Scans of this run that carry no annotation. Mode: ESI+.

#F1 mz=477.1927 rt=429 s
m (5-25%)	90.9769, 154.9417, 190.9625, 246.9896, 431.1868
s (25-60%)	172.9524, 210.9683, 228.9785
vs (above 60% of base peak)	437.2040, 449.1981

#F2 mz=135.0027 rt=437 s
m (5-25%)	83.0383, 94.0452, 99.0063, 107.0493, 121.9568, 135.0027
s (25-60%)	80.0346, 91.0007, 100.0059
vs (above 60% of base peak)	71.0294

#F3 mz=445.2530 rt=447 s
w (below 5%)	78.0719, 95.0857, 249.2239, 343.1934
m (5-25%)	378.2677
s (25-60%)	90.9766
vs (above 60% of base peak)	377.2663

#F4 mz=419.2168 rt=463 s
w (below 5%)	83.0856, 95.0856, 98.9842, 339.2216, 361.1836
m (5-25%)	86.0965, 155.0102, 348.1986
vs (above 60% of base peak)	347.1957, 419.2169

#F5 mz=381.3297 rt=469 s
w (below 5%)	90.9766, 104.0647, 131.0275, 264.2657, 317.1637
m (5-25%)	129.0480, 145.0427, 363.3184
vs (above 60% of base peak)	381.3299

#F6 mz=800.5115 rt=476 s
w (below 5%)	67.0546, 71.0733, 125.0001, 373.2111, 445.2325, 617.4534
m (5-25%)	146.9818, 185.0764
s (25-60%)	86.0965
vs (above 60% of base peak)	184.0733

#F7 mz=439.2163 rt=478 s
w (below 5%)	56.9653, 71.8974, 85.1009, 221.7839, 372.2190, 439.2171
m (5-25%)	299.1940, 368.1979
s (25-60%)	371.2173
vs (above 60% of base peak)	367.1945

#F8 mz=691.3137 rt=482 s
w (below 5%)	60.0812, 124.9999, 157.8123, 161.1081, 658.0307
m (5-25%)	86.0965, 181.0264, 185.0771
vs (above 60% of base peak)	184.0735, 691.3139

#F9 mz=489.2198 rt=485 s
w (below 5%)	80.9480, 105.0701, 158.9631, 216.9234, 284.7400, 350.2155
m (5-25%)	90.9768, 422.2362
vs (above 60% of base peak)	349.2117, 421.2329

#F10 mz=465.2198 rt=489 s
w (below 5%)	326.2139
m (5-25%)	398.2361
s (25-60%)	325.2115
vs (above 60% of base peak)	397.2329

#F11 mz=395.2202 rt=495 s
s (25-60%)	116.9721, 158.9949, 173.0109, 177.0060, 187.0258, 313.1658
vs (above 60% of base peak)	174.9902, 189.0058, 331.1778, 349.1888

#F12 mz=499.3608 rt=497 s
w (below 5%)	91.8679, 133.0856, 161.1940, 208.8725, 399.3345
m (5-25%)	90.9767, 158.9642, 226.9516
vs (above 60% of base peak)	499.3611

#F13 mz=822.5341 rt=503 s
w (below 5%)	60.0812, 71.0731, 85.1016, 95.0857, 125.0000
m (5-25%)	146.9820, 162.9555, 185.0765
s (25-60%)	86.0966
vs (above 60% of base peak)	184.0735

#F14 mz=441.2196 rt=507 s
w (below 5%)	90.9769, 116.9921, 302.2143, 418.8222
m (5-25%)	374.2361
s (25-60%)	301.2109
vs (above 60% of base peak)	373.2330

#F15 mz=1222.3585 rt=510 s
w (below 5%)	57.0702, 75.9873, 81.0701, 87.0998, 148.8082, 169.0837, 938.6405
m (5-25%)	184.0733
vs (above 60% of base peak)	86.0965, 146.9819

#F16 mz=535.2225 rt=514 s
w (below 5%)	67.0982, 337.9095, 348.6700, 361.0784
m (5-25%)	400.2543
s (25-60%)	327.2267
vs (above 60% of base peak)	399.2486

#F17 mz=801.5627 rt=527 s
w (below 5%)	57.0703, 60.0812, 95.0855, 185.0767
m (5-25%)	86.0965, 124.9998, 146.9817
vs (above 60% of base peak)	184.0734

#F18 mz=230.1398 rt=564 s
m (5-25%)	119.9568, 136.9601, 137.9680, 183.9740
s (25-60%)	118.9492, 120.9649, 148.0869
vs (above 60% of base peak)	121.9728, 165.9625, 230.1401
